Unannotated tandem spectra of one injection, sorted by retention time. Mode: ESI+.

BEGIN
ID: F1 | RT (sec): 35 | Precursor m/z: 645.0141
Ion m/z	rel. int.
257.8889	0.26
268.8982	0.22
319.1149	0.25
327.8075	0.22
380.9240	0.28
382.7317	0.21
435.7511	0.26
442.8230	0.22
448.9602	0.28
472.0514	0.28
472.7146	0.28
475.3178	0.41
545.3470	0.30
548.8428	0.23
574.8264	0.26
577.3641	0.30
631.1393	0.22
645.0180	1.00
END

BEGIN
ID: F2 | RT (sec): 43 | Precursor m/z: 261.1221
Ion m/z	rel. int.
109.0871	0.40
131.9271	0.48
177.9418	0.46
236.9116	0.58
238.8748	0.33
244.0257	1.00
256.8584	0.35
END

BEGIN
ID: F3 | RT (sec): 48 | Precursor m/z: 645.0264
Ion m/z	rel. int.
83.0212	0.69
230.8539	0.49
245.9768	0.44
271.2888	0.51
350.8913	0.40
402.3306	0.62
466.9049	0.42
471.8824	1.00
475.0019	0.44
484.8178	0.53
502.9126	0.53
543.9228	0.47
546.8286	0.67
565.9004	0.64
587.7265	0.47
592.6087	0.62
602.0095	0.40
640.9874	0.62
END

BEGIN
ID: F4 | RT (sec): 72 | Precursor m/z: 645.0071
Ion m/z	rel. int.
141.0791	0.67
201.1633	0.54
291.8955	0.49
335.7894	0.77
449.7574	0.41
484.1507	0.56
513.7412	0.56
532.7711	0.44
554.5683	0.44
557.7401	0.49
622.0532	0.95
645.0062	1.00
END

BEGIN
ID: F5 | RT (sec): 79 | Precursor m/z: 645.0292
Ion m/z	rel. int.
190.9659	0.69
252.9259	0.46
319.1947	1.00
360.1592	0.62
390.8809	0.85
485.1060	0.59
517.9963	0.62
526.7913	0.62
537.2834	0.90
542.2858	0.56
568.3431	0.85
569.7529	0.72
584.0270	0.77
END

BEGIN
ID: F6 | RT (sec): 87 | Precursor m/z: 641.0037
Ion m/z	rel. int.
319.9938	0.53
354.8657	0.38
371.9601	0.38
406.8551	0.36
413.3566	0.55
456.0087	0.32
470.2514	0.42
531.7833	0.49
532.7462	0.36
543.6971	0.34
602.0219	1.00
613.7499	0.36
641.0092	0.79
END

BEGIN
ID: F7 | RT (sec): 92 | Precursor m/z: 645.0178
Ion m/z	rel. int.
168.9748	0.80
276.9075	0.66
346.8497	0.71
424.8287	0.86
447.4009	0.86
507.7465	0.51
518.7598	0.51
542.0077	0.51
582.4285	0.54
598.2202	1.00
641.4994	0.69
END

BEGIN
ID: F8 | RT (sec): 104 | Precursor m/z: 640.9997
Ion m/z	rel. int.
268.9902	0.46
298.9034	0.31
320.8308	0.58
378.3723	0.52
414.4303	0.42
423.3662	0.35
426.9365	0.31
435.9871	0.46
534.7691	0.38
539.3979	0.92
542.0078	0.58
562.7784	0.56
570.8777	0.35
595.9832	0.52
602.0214	1.00
617.9650	0.37
621.9747	0.35
622.0225	0.44
END

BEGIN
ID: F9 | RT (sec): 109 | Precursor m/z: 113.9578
Ion m/z	rel. int.
84.9582	0.15
90.9444	0.38
100.9422	0.22
108.9566	0.08
113.9616	1.00
END

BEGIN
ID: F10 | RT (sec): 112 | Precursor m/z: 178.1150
Ion m/z	rel. int.
95.0727	0.23
119.0485	1.00
125.9630	0.15
131.0050	0.22
132.0025	0.21
132.9895	0.15
133.9471	0.19
136.9327	0.56
146.9711	0.18
149.0042	0.20
154.9419	0.15
END

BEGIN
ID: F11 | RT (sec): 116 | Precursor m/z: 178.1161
Ion m/z	rel. int.
91.0548	0.16
119.0486	1.00
128.9489	0.12
134.9565	0.17
136.9266	0.27
149.0113	0.12
154.9360	0.12
END

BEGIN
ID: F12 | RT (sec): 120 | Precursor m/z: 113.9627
Ion m/z	rel. int.
90.9462	0.53
100.9420	0.13
113.9618	1.00
END

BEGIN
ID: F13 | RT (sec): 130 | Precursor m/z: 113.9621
Ion m/z	rel. int.
90.9491	0.11
100.9402	0.17
108.9572	0.07
111.0117	0.06
113.9614	1.00
END

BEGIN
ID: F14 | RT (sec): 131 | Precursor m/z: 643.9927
Ion m/z	rel. int.
114.0357	0.44
192.9807	0.45
212.9006	0.48
261.3258	0.45
346.3593	0.47
354.8666	0.45
400.2755	0.53
509.6610	0.58
509.7542	0.40
517.1819	0.35
517.9612	0.37
525.9214	0.34
544.2209	0.48
551.6004	0.40
553.0810	0.66
602.0168	1.00
641.0060	0.73
641.4964	0.35
END

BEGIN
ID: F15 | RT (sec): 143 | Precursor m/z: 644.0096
Ion m/z	rel. int.
179.0076	0.07
246.9176	0.07
379.2607	0.07
385.0367	0.11
405.1416	0.10
428.9724	0.08
450.8865	0.07
457.8427	0.08
478.9543	0.06
523.8521	0.07
530.6401	0.12
566.4680	0.08
566.6945	0.07
579.9642	0.09
636.7109	0.11
640.9462	0.08
641.0051	0.08
644.0142	1.00
END

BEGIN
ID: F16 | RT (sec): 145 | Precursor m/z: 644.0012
Ion m/z	rel. int.
337.0713	0.08
356.2364	0.12
404.4057	0.09
413.9741	0.09
516.0256	0.11
516.9195	0.08
555.3179	0.11
571.2825	0.09
595.7061	0.07
597.2222	0.08
602.0022	0.11
602.0590	0.14
623.0350	0.10
627.0503	0.07
640.9999	0.22
641.3581	0.09
641.5025	0.17
644.0099	1.00
END

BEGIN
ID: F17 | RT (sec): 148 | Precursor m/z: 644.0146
Ion m/z	rel. int.
224.1019	0.12
235.1589	0.08
245.9331	0.11
306.8752	0.08
340.9953	0.07
358.8294	0.10
367.3731	0.11
398.7931	0.08
433.1451	0.07
446.1232	0.07
456.9628	0.10
519.1198	0.07
581.9236	0.09
614.3978	0.08
639.9644	0.07
641.0082	0.09
641.5142	0.07
644.0110	1.00
END

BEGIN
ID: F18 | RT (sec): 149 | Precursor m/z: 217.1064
Ion m/z	rel. int.
120.0790	0.07
131.0014	0.05
135.9244	0.06
140.9949	0.06
176.9335	0.07
183.1414	0.10
190.0906	0.14
207.1142	0.09
217.1028	1.00
END

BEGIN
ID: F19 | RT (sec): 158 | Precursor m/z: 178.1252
Ion m/z	rel. int.
119.0481	1.00
120.0516	0.25
130.9998	0.93
136.9279	0.27
147.0792	0.36
END

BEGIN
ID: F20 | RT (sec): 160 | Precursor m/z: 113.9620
Ion m/z	rel. int.
90.9453	0.30
98.9887	0.12
100.9394	0.30
113.9602	1.00
END

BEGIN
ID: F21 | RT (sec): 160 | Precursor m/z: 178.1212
Ion m/z	rel. int.
91.0534	0.07
113.0516	0.09
119.0474	0.12
133.0983	0.06
154.9411	0.09
158.9794	0.07
178.1204	1.00
END

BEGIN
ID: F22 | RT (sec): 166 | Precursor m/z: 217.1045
Ion m/z	rel. int.
84.9598	0.06
119.9642	0.06
149.0130	0.10
151.9308	0.05
151.9752	0.08
171.0301	0.07
177.0163	0.05
181.1600	0.07
194.9871	0.05
217.1019	1.00
END

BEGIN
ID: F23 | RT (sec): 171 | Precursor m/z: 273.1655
Ion m/z	rel. int.
93.0707	0.08
142.9472	0.09
156.8880	0.06
203.0602	0.06
204.9341	0.06
213.0826	0.07
215.0160	0.06
221.9484	0.07
226.8864	0.10
229.0325	0.06
237.9893	0.05
273.1678	1.00
END

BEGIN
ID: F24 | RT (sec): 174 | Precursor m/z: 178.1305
Ion m/z	rel. int.
116.0658	0.23
119.0486	1.00
120.9789	0.16
130.9979	0.32
149.0103	0.52
167.0005	0.32
END

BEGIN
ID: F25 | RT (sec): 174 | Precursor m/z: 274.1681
Ion m/z	rel. int.
99.0424	0.53
118.9402	0.71
165.9168	0.47
183.0722	0.62
215.1445	0.74
229.0097	0.62
246.9848	0.97
247.0322	1.00
END

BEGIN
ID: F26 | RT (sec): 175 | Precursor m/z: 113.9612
Ion m/z	rel. int.
90.9471	0.27
100.9432	0.27
103.9510	0.07
108.9541	0.18
111.8672	0.05
113.9611	1.00
END

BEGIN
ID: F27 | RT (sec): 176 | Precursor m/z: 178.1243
Ion m/z	rel. int.
91.0515	0.06
119.0514	0.15
128.9524	0.06
132.1039	0.05
133.1002	0.09
159.0071	0.08
161.1633	0.05
178.1203	1.00
END

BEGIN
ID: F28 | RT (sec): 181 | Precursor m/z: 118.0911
Ion m/z	rel. int.
115.0514	1.00
END

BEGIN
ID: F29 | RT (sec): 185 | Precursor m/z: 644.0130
Ion m/z	rel. int.
208.0106	0.09
309.0336	0.08
311.9467	0.11
331.2123	0.07
350.3168	0.08
350.8947	0.11
387.1203	0.10
446.0179	0.11
498.5564	0.16
537.9905	0.09
550.7517	0.09
582.0045	0.08
583.2985	0.07
598.4518	0.10
600.8987	0.08
641.0024	0.20
642.5029	0.07
644.0112	1.00
END

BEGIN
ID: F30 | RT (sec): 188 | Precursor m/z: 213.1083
Ion m/z	rel. int.
116.9998	0.06
131.9261	0.10
148.0139	0.06
149.1272	0.07
152.9297	0.05
172.0863	0.11
177.1258	0.09
183.1716	0.06
187.9427	0.06
203.9509	0.10
213.1075	1.00
END

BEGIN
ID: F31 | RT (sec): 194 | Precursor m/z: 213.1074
Ion m/z	rel. int.
84.9575	0.21
125.9806	0.06
131.9281	0.18
170.9088	0.08
171.0680	0.06
177.1219	0.07
186.1305	0.09
191.9691	0.05
213.1084	1.00
END

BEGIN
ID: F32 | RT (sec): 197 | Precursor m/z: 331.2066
Ion m/z	rel. int.
119.0826	0.05
123.0798	0.08
149.0595	0.08
167.0349	0.05
207.1104	0.08
213.1497	0.06
235.9589	0.09
245.7524	0.06
265.0830	0.14
271.8136	0.08
296.8194	0.06
307.8655	0.09
329.0273	0.08
329.2332	0.06
331.2037	1.00
END

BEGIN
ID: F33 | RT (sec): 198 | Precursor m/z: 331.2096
Ion m/z	rel. int.
91.0507	0.04
129.9608	0.07
132.0850	0.05
209.0668	0.06
269.9707	0.06
271.0271	0.05
274.9081	0.05
278.0232	0.04
288.9744	0.06
290.8389	0.04
307.2113	0.05
308.9823	0.05
309.9292	0.04
313.9198	0.05
315.0663	0.06
329.1308	0.04
329.1873	0.04
331.2082	1.00
END

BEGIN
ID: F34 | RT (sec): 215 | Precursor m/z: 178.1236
Ion m/z	rel. int.
119.0469	0.07
125.0194	0.07
136.9265	0.13
137.9625	0.10
140.9945	0.06
154.9403	0.05
155.0548	0.08
166.0161	0.09
178.1201	1.00
END

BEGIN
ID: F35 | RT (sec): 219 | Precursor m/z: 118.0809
Ion m/z	rel. int.
76.9252	0.06
89.0116	0.06
118.0845	1.00
END

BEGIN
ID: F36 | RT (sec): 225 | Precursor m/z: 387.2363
Ion m/z	rel. int.
167.1404	0.09
182.0065	0.12
229.9210	0.08
253.1660	0.08
256.9472	0.08
271.0602	0.09
281.0356	0.14
285.0453	0.10
285.1766	0.13
303.0380	0.09
323.0236	0.07
345.0628	0.07
364.8498	0.08
364.9135	0.09
365.0558	0.11
367.0177	0.08
385.3479	0.10
387.2360	1.00
END

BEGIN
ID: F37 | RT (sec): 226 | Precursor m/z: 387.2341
Ion m/z	rel. int.
139.0070	0.05
149.1277	0.05
154.9979	0.08
176.9368	0.06
213.9614	0.10
234.9454	0.08
274.1450	0.07
283.2668	0.09
303.0668	0.05
317.0022	0.08
322.8658	0.05
343.9981	0.10
346.1172	0.10
353.1957	0.07
357.9973	0.10
387.2367	1.00
END

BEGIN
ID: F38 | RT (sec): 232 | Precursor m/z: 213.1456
Ion m/z	rel. int.
90.9015	0.03
131.9263	0.07
140.0408	0.08
167.9471	0.05
172.9541	0.04
177.1198	0.06
196.0908	0.05
196.1216	0.08
206.9348	0.05
213.1444	1.00
END

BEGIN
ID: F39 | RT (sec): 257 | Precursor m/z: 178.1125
Ion m/z	rel. int.
91.0520	0.40
131.9976	0.39
136.9320	1.00
137.9189	0.42
159.9641	0.33
172.9464	0.53
END

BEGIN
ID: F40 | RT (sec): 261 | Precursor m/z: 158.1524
Ion m/z	rel. int.
92.9445	0.05
93.0701	0.04
98.1009	0.04
99.9865	0.05
102.0885	0.12
114.9713	0.12
125.0025	0.05
131.9774	0.07
133.9594	0.04
144.9597	0.06
146.9676	0.06
148.0537	0.08
158.1521	1.00
END

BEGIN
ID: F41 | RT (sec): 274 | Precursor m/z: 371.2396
Ion m/z	rel. int.
77.0049	0.09
89.0540	0.07
177.1072	0.07
179.0345	0.07
182.9765	0.09
206.1853	0.12
211.1672	0.14
246.9222	0.08
304.9344	0.07
320.9993	0.07
332.1089	0.07
339.9909	0.08
343.1713	0.06
348.9400	0.07
348.9979	0.22
355.9516	0.09
360.0208	0.10
371.2425	1.00
END

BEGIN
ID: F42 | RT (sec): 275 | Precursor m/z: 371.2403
Ion m/z	rel. int.
118.9749	0.06
139.0742	0.07
142.0111	0.09
149.0583	0.05
161.0921	0.07
227.9545	0.08
229.0314	0.06
229.9147	0.08
251.0378	0.09
262.8054	0.05
267.9297	0.08
271.9301	0.07
320.9477	0.06
339.9999	0.09
349.8511	0.06
358.0003	0.06
368.9877	0.09
371.2398	1.00
END

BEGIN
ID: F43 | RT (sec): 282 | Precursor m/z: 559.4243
Ion m/z	rel. int.
87.0398	0.33
117.0892	1.00
137.9006	0.38
233.1688	0.61
291.2185	0.52
361.2245	0.44
430.9370	0.29
432.9363	0.36
442.8252	0.27
446.4539	0.38
463.2666	0.31
471.2142	0.27
481.4637	0.57
484.8814	0.27
510.7619	0.29
513.9625	0.61
541.3894	0.64
541.4518	0.32
END

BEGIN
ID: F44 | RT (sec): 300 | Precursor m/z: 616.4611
Ion m/z	rel. int.
186.9623	0.47
212.9144	0.42
225.9279	0.58
229.9221	0.96
248.9112	0.44
267.9363	0.40
274.9286	0.47
285.9567	0.42
290.9264	0.56
311.9479	0.56
331.9508	0.40
351.9562	0.45
393.9694	0.50
413.9744	0.39
476.0002	0.44
477.9922	0.38
540.0046	1.00
616.4669	0.56
END

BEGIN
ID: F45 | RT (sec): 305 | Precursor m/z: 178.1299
Ion m/z	rel. int.
91.0537	0.52
97.1004	0.38
119.0455	0.35
120.0518	1.00
133.9501	0.35
136.9299	0.62
END

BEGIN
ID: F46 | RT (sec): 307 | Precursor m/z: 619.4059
Ion m/z	rel. int.
227.9248	0.29
245.9367	0.16
246.9201	0.21
247.9349	0.23
267.9409	0.24
287.9471	0.20
289.9413	0.23
329.9531	0.15
331.9540	0.38
351.9620	0.19
393.9668	0.31
413.9751	0.26
415.9714	0.18
455.9839	0.21
475.9958	0.26
477.9865	0.31
540.0050	1.00
558.0195	0.28
END

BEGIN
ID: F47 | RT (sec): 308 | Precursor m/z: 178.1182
Ion m/z	rel. int.
84.9594	0.18
91.0252	0.31
91.0495	0.15
111.0815	0.26
119.0511	1.00
130.9968	0.20
149.9633	0.21
158.9402	0.20
END

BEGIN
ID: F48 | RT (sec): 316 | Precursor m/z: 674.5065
Ion m/z	rel. int.
80.9488	0.32
117.0907	0.67
118.0972	0.57
131.1039	0.35
176.1419	0.40
233.1745	0.32
234.1709	0.88
305.0188	0.42
511.1362	0.43
524.3452	0.48
529.9936	0.37
561.1316	0.40
568.9766	0.45
598.9758	0.33
625.0009	0.42
655.2987	0.52
657.4939	0.43
674.5137	1.00
END

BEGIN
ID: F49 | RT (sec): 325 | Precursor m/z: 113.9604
Ion m/z	rel. int.
90.9460	0.46
100.9413	0.49
101.9461	0.08
102.0086	0.07
108.9559	0.05
113.9614	1.00
END

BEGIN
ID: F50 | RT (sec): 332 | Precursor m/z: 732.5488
Ion m/z	rel. int.
117.0872	0.81
143.0271	0.49
150.0190	0.43
171.0268	0.41
175.1285	0.35
176.1389	0.48
273.1530	0.54
291.2200	0.79
301.1524	0.36
323.9611	0.41
329.1950	0.36
337.1006	0.35
343.8825	0.46
431.0076	0.36
596.5071	0.33
608.2364	0.38
657.0428	0.43
732.5545	1.00
END

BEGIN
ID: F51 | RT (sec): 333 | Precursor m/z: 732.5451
Ion m/z	rel. int.
117.0882	0.87
119.9552	0.30
163.0245	0.19
285.1354	0.32
349.2635	0.23
381.2504	0.20
476.9000	0.22
508.0775	0.21
513.0182	0.22
537.2011	0.24
556.9811	0.20
560.1268	0.22
649.4821	0.20
649.8685	0.21
674.8490	0.21
683.8787	0.28
715.5220	0.30
732.5375	1.00
END

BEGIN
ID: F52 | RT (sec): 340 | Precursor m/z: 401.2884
Ion m/z	rel. int.
115.9597	0.13
133.9687	0.05
144.9760	0.06
165.1644	0.11
172.0439	0.06
182.0588	0.09
190.9557	0.06
279.2268	0.06
317.0600	0.07
339.2231	0.06
361.0547	0.07
366.9900	0.09
371.0448	0.08
375.2189	0.06
376.9971	0.09
388.0038	0.06
399.1923	0.09
401.2868	1.00
END

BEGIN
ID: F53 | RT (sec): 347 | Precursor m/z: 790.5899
Ion m/z	rel. int.
117.0880	0.52
201.0233	0.46
207.0065	0.31
248.0083	0.31
299.0493	0.69
348.9913	0.58
373.0006	0.50
436.9461	0.56
453.1262	0.31
457.2049	0.42
458.9494	0.58
494.9709	0.56
551.0079	0.44
598.1041	0.35
729.9200	0.37
741.0959	0.46
783.1695	0.65
790.5988	1.00
END

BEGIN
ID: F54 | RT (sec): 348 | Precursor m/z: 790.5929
Ion m/z	rel. int.
101.0925	0.53
117.0881	0.79
176.8738	0.65
205.0453	0.84
227.9528	0.49
234.8682	0.67
349.2683	0.79
413.2072	0.47
512.8809	0.47
529.6984	0.51
571.0056	0.49
602.0320	0.60
648.3732	0.51
688.0352	0.53
693.1234	0.51
755.0612	0.51
757.7319	0.65
790.5959	1.00
END

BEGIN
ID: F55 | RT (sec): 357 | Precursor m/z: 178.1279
Ion m/z	rel. int.
91.0521	0.46
119.0470	1.00
131.0326	0.31
131.9673	0.56
161.0902	0.34
END

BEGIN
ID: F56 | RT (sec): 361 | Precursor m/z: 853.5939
Ion m/z	rel. int.
115.9578	0.09
121.0089	0.08
129.1031	0.07
142.0246	0.11
225.1681	0.10
253.1208	0.07
286.9856	0.08
317.0079	0.08
354.8479	0.07
412.1302	0.13
472.0097	0.11
491.7757	0.08
504.3116	0.09
830.8450	0.08
831.0574	0.10
849.6237	0.12
849.8319	0.07
853.5916	1.00
END

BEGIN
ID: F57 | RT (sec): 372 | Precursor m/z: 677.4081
Ion m/z	rel. int.
87.0366	0.07
160.0446	0.07
168.1115	0.10
177.1068	0.05
185.0344	0.09
221.1470	0.07
255.0187	0.10
329.1526	0.06
332.1344	0.06
435.0043	0.07
440.1884	0.06
555.0048	0.06
576.1098	0.09
631.4091	0.17
638.0128	0.06
640.3298	0.08
654.5697	0.09
677.4014	1.00
END

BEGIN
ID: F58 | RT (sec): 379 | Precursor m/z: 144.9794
Ion m/z	rel. int.
121.8715	0.08
121.9656	1.00
122.9684	0.07
131.9596	0.35
133.9624	0.05
END

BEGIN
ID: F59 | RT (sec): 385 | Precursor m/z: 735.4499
Ion m/z	rel. int.
87.0438	0.05
178.1201	0.06
203.1241	0.06
241.1126	0.05
309.1965	0.07
329.1705	0.04
368.7728	0.05
410.8366	0.04
546.0637	0.04
612.7134	0.05
634.6484	0.06
643.4285	0.03
689.3941	0.06
689.4424	0.11
720.8082	0.05
731.4886	0.07
732.4951	0.04
735.4476	1.00
END

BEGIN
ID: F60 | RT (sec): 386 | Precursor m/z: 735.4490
Ion m/z	rel. int.
113.0964	0.05
168.0713	0.04
277.1423	0.07
347.8026	0.05
350.1136	0.05
436.1378	0.04
469.3082	0.05
632.4025	0.07
644.4610	0.04
689.4571	0.16
689.7866	0.07
690.4450	0.04
696.8510	0.06
714.9772	0.05
719.7319	0.08
731.5359	0.05
732.4945	0.05
735.4479	1.00
END

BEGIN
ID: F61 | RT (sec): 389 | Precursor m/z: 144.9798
Ion m/z	rel. int.
103.9506	0.05
121.9641	1.00
123.9631	0.11
131.9591	0.38
144.9820	0.44
END

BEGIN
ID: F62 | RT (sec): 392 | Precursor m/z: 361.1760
Ion m/z	rel. int.
169.1991	0.08
184.9246	0.05
199.0140	0.06
208.7643	0.07
222.1634	0.13
228.9416	0.09
233.2275	0.07
255.2301	0.09
273.2198	0.05
288.0725	0.13
302.8873	0.06
321.1804	0.08
341.2516	0.20
341.2845	0.05
342.2413	0.08
361.1775	1.00
END

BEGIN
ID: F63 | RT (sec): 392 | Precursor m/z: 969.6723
Ion m/z	rel. int.
89.0571	0.05
117.0911	0.07
131.0869	0.06
133.0867	0.09
188.1572	0.06
293.1169	0.05
305.1712	0.06
336.7842	0.06
362.1240	0.07
434.0221	0.06
605.1012	0.08
619.3613	0.06
726.1979	0.09
798.7392	0.05
859.5990	0.05
951.2061	0.05
966.7076	0.06
969.6779	1.00
END

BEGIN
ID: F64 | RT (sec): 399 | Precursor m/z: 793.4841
Ion m/z	rel. int.
87.0405	0.14
90.0596	0.05
215.9010	0.06
285.1596	0.05
319.1944	0.06
434.0026	0.05
464.2409	0.05
477.0320	0.06
478.8855	0.06
489.2848	0.05
706.6799	0.07
719.8534	0.05
728.9600	0.05
736.9971	0.05
747.4749	0.09
748.5098	0.10
790.5588	0.09
793.4944	1.00
END

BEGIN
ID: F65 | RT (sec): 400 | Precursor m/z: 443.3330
Ion m/z	rel. int.
150.9721	0.07
161.1270	0.06
203.1758	0.06
271.0695	0.09
297.0914	0.06
303.8340	0.08
323.9351	0.05
333.2857	0.06
385.8493	0.06
399.2339	0.06
441.3064	0.06
443.3333	1.00
END

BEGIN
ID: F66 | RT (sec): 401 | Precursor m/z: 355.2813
Ion m/z	rel. int.
129.0739	0.12
131.0874	0.09
132.0906	0.13
164.1164	0.09
230.8698	0.05
296.2971	0.12
313.3000	0.18
327.9882	0.08
331.1466	0.07
331.3038	0.19
332.2992	0.06
353.3010	0.08
355.2845	1.00
END

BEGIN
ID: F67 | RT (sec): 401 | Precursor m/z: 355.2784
Ion m/z	rel. int.
77.0037	0.10
128.0027	0.05
195.1205	0.07
211.0771	0.06
230.1344	0.07
242.0787	0.08
243.2113	0.06
259.2088	0.05
305.1702	0.06
313.3015	0.06
319.2918	0.07
331.2769	0.08
331.3061	0.24
332.3056	0.06
333.3030	0.10
339.2223	0.05
347.6897	0.07
355.2811	1.00
END

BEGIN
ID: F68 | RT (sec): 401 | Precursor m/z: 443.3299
Ion m/z	rel. int.
188.9813	0.08
205.1840	0.05
217.0411	0.05
235.8174	0.04
291.1838	0.06
292.8404	0.05
308.2400	0.06
310.9324	0.05
332.9707	0.05
361.7923	0.08
371.2229	0.05
443.3344	1.00
END

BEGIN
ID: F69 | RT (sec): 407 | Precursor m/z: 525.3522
Ion m/z	rel. int.
81.0678	0.08
87.0441	0.07
95.0460	0.06
113.1302	0.08
175.1314	0.05
177.1249	0.07
184.0184	0.06
233.0157	0.06
233.1746	0.10
235.0977	0.07
308.1088	0.10
313.2798	0.06
317.1837	0.08
320.2636	0.06
389.2394	0.06
445.2729	0.09
509.3985	0.11
525.3549	1.00
END

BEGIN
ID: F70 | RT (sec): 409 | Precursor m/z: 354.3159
Ion m/z	rel. int.
85.0464	0.22
99.0645	0.45
111.0556	0.37
113.0779	0.28
124.0850	0.29
131.0885	0.27
147.0846	0.35
152.0907	0.35
162.0105	0.24
168.8679	0.22
271.8484	0.26
313.0427	0.32
313.2896	0.44
331.2633	0.62
331.2975	1.00
332.3084	0.79
335.0255	0.33
339.2097	0.22
END

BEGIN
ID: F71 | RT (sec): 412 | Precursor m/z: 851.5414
Ion m/z	rel. int.
86.0564	0.06
87.0417	0.11
115.0542	0.07
129.0689	0.06
168.0764	0.08
183.0642	0.06
219.1172	0.07
309.0319	0.06
476.8195	0.06
517.2949	0.06
524.4948	0.06
805.5178	0.07
806.3062	0.06
807.5646	0.06
817.4105	0.06
847.5621	0.10
848.5948	0.07
851.5323	1.00
END

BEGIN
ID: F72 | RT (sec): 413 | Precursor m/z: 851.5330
Ion m/z	rel. int.
155.0113	0.04
227.0594	0.03
230.8923	0.03
241.0980	0.03
300.2567	0.03
546.8491	0.03
646.8988	0.03
663.3566	0.06
690.4707	0.04
760.9717	0.03
794.9913	0.03
805.5218	0.13
806.5262	0.03
807.5317	0.03
811.5638	0.03
847.5889	0.04
848.5825	0.04
851.5367	1.00
END

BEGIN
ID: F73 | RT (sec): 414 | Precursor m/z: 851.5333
Ion m/z	rel. int.
87.0439	0.04
117.0686	0.05
155.0085	0.04
229.0160	0.07
282.1402	0.04
282.8026	0.06
299.2424	0.04
357.1922	0.04
385.2602	0.05
480.3291	0.04
673.4306	0.04
805.5223	0.16
806.5394	0.07
807.5358	0.06
816.4010	0.04
843.0295	0.05
847.5742	0.07
851.5432	1.00
END

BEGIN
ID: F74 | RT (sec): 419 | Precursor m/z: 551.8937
Ion m/z	rel. int.
117.0882	0.41
157.1210	0.43
186.1218	1.00
215.1426	0.52
233.1673	0.50
255.2285	0.52
329.1708	0.70
331.7083	0.41
389.2454	0.45
438.8477	0.46
447.2871	0.48
470.8131	0.52
485.8441	0.45
489.5652	0.41
531.3378	0.68
543.3951	0.45
548.3592	0.43
550.3602	0.48
END

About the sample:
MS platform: maXis
Study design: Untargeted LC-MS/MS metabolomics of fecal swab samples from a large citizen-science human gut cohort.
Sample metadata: run type: blank
Dataset: AmericanGut3K dataset
